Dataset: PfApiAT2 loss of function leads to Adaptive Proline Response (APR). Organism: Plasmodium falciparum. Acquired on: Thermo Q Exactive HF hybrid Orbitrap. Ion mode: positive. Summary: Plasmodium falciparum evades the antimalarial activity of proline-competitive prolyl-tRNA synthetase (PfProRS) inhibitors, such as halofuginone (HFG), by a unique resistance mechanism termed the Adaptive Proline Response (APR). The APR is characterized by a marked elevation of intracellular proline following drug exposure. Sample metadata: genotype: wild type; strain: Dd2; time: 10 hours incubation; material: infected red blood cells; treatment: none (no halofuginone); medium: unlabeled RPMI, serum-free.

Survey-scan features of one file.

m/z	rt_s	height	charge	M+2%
798.156	841	6.3e5	-	-
798.209	841	6.2e5	-	-
797.999	841	4.7e5	-	-
794.213	841	4.6e5	-	-
793.419	841	3.5e5	-	-
794.623	841	3.5e5	-	-
792.997	841	2.9e5	-	-
798.261	842	7.7e5	-	-
687.089	842	5.9e5	-	-
721.095	842	1.7e6	-	-
797.473	842	1.0e6	-	-
798.103	842	6.1e5	-	-
755.649	842	3.8e5	-	-
721.142	842	2.5e6	-	-
688.318	842	8.8e5	-	-
756.350	842	8.6e5	-	-
756.546	842	7.7e5	-	-
722.239	842	5.1e5	-	-
753.498	842	4.3e5	-	-
796.684	842	4.0e5	-	-
658.830	842	3.9e5	-	-
754.545	842	3.6e5	-	-
756.198	842	3.6e5	-	-
685.953	842	3.3e5	-	-
687.773	842	3.2e5	-	-
631.125	842	2.6e5	-	-
688.773	843	9.1e5	-	-
720.426	843	8.7e5	-	-
756.497	843	5.7e5	-	-
757.748	843	3.7e5	-	-
717.952	843	3.2e5	-	-
797.314	843	2.6e6	-	-
720.620	843	6.9e5	-	-
794.679	843	5.8e5	-	-
631.209	843	4.6e5	-	-
755.400	843	4.6e5	-	-
754.394	843	4.4e5	-	-
721.428	843	2.2e6	-	-
794.418	843	5.1e5	-	-
753.598	843	3.9e5	-	-
795.101	843	3.5e5	-	-
799.260	843	3.3e5	-	-
795.577	843	3.3e5	-	-
720.186	843	3.1e5	-	-
796.790	843	8.1e5	-	-
796.103	843	5.9e5	-	-
719.142	843	4.6e5	-	-
798.997	843	3.1e5	-	-
688.454	844	1.7e6	-	-
658.654	844	9.3e5	-	-
756.297	844	4.1e5	-	-
720.951	844	3.3e5	-	-
757.549	844	1.7e6	1	-
688.409	844	1.2e6	-	-
688.682	844	1.0e6	-	-
720.572	844	8.1e5	-	-
756.647	844	4.4e5	-	-
754.248	844	4.1e5	-	-
795.209	844	4.1e5	-	-
798.628	844	3.8e5	-	-
718.421	844	3.7e5	-	-
793.943	844	3.4e5	-	-
753.449	844	3.3e5	-	-
658.434	844	3.1e5	-	-
687.818	844	5.6e5	-	-
754.196	844	4.2e5	-	-
739.964	844	3.0e5	-	-
794.119	844	2.7e5	-	-
796.261	844	7.1e5	-	-
754.648	844	3.2e5	-	-
722.570	844	2.8e5	-	-
757.098	845	2.4e6	1	-
688.546	845	2.2e6	-	-
658.741	845	9.4e5	-	-
755.048	845	7.0e5	-	-
722.332	845	5.8e5	-	-
719.286	845	5.0e5	-	-
795.263	845	4.8e5	-	-
754.297	845	4.7e5	-	-
796.735	845	4.3e5	-	-
687.590	845	3.1e5	-	-
722.429	845	3.0e5	-	-
796.523	845	2.8e5	-	-
795.524	845	2.7e5	-	-
793.151	845	2.7e5	-	-
798.314	845	9.1e5	-	-
757.699	845	7.5e5	-	-
722.239	845	5.3e5	-	-
794.160	845	4.5e5	-	-
794.054	845	4.3e5	-	-
754.593	845	3.5e5	-	-
719.426	845	3.0e5	3	-
631.335	845	2.9e5	-	-
688.318	845	7.9e5	-	-
758.500	845	7.5e5	-	-
796.315	845	6.7e5	-	-
799.421	845	4.3e5	-	-
722.476	845	3.6e5	-	-
687.498	845	3.3e5	-	-
796.630	845	2.7e5	-	-
755.149	846	6.2e5	-	-
720.380	846	5.5e5	-	-
795.471	846	5.2e5	-	-
794.731	846	5.1e5	-	-
720.422	846	4.0e5	-	-
719.189	846	3.9e5	-	-
756.446	846	3.7e5	-	-
759.400	846	3.6e5	-	-
758.151	846	3.6e5	-	-
719.235	846	3.0e5	-	-
722.286	846	7.0e5	-	-
754.947	846	5.3e5	-	-
688.865	846	4.1e5	-	-
794.888	846	3.4e5	-	-
719.331	846	3.3e5	-	-
631.419	846	2.8e5	-	-
721.572	846	8.5e5	-	-
798.418	846	6.8e5	-	-
796.368	846	6.6e5	-	-
798.367	846	5.6e5	-	-
796.575	846	4.5e5	-	-
794.315	846	4.4e5	-	-
794.999	846	4.3e5	-	-
721.000	846	4.1e5	-	-
796.472	846	3.5e5	-	-
723.236	846	3.0e5	-	-
721.667	847	4.2e5	-	-
794.519	847	3.4e5	-	-
756.747	847	2.9e5	-	-
755.001	847	2.9e5	-	-
758.298	847	5.9e5	1	-
719.093	847	5.2e5	-	-
756.299	847	4.3e5	-	-
753.745	847	4.1e5	-	-
794.102	847	3.9e5	-	-
689.589	847	3.8e5	-	-
631.294	847	4.3e5	-	-
722.191	847	4.9e5	-	-
757.750	847	4.8e5	-	-
720.666	847	4.2e5	-	-
687.861	847	3.8e5	-	-
687.728	847	3.6e5	-	-
689.638	847	2.7e5	-	-
756.947	848	4.9e5	-	-
758.598	848	4.6e5	1	-
794.217	848	3.7e5	-	-
794.634	848	3.5e5	-	-
797.787	848	2.9e5	-	-
799.944	848	4.2e5	-	-
757.800	848	2.7e5	-	-
759.898	848	2.6e5	-	-
658.566	848	6.5e5	-	-
794.735	848	4.4e5	-	-
658.827	848	4.2e5	-	-
755.697	848	3.4e5	-	-
795.366	848	3.4e5	-	-
631.209	848	3.0e5	-	-
756.899	848	2.8e5	-	-
754.550	848	3.8e5	-	-
722.572	848	2.9e5	-	-
214.080	849	3.0e5	-	-
798.103	849	5.8e5	-	-
794.266	849	5.7e5	-	-
720.571	849	3.7e5	-	-
721.476	849	1.0e6	-	-
796.366	849	6.4e5	-	-
758.398	849	5.3e5	-	-
798.051	849	4.8e5	1	-
688.864	849	3.5e5	-	-
758.797	849	3.1e5	-	-
793.893	849	2.8e5	-	-
687.909	849	2.7e5	-	-
797.629	849	2.7e5	-	-
719.138	849	2.6e5	-	-
794.418	850	4.4e5	1	-
720.332	850	4.1e5	-	-
721.619	850	4.1e5	-	-
758.247	850	4.7e5	-	-
754.797	850	3.8e5	-	-
794.732	850	3.8e5	-	-
796.735	850	3.6e5	-	-
756.247	850	3.4e5	-	-
722.525	850	3.4e5	-	-
758.098	850	3.4e5	-	-
754.347	851	3.5e5	-	-
759.396	851	2.9e5	-	-
721.047	851	7.3e5	-	-
798.155	851	5.1e5	1	-
759.196	851	3.8e5	-	-
658.611	851	4.3e5	-	-
794.466	851	4.3e5	-	-
759.247	851	2.8e5	-	-
720.616	851	2.8e5	-	-
794.366	852	6.6e5	-	-
758.348	852	5.8e5	-	-
798.472	852	5.1e5	-	-
722.190	852	4.9e5	-	-
754.448	852	4.9e5	2	-
756.644	852	4.3e5	-	-
754.546	852	3.7e5	-	-
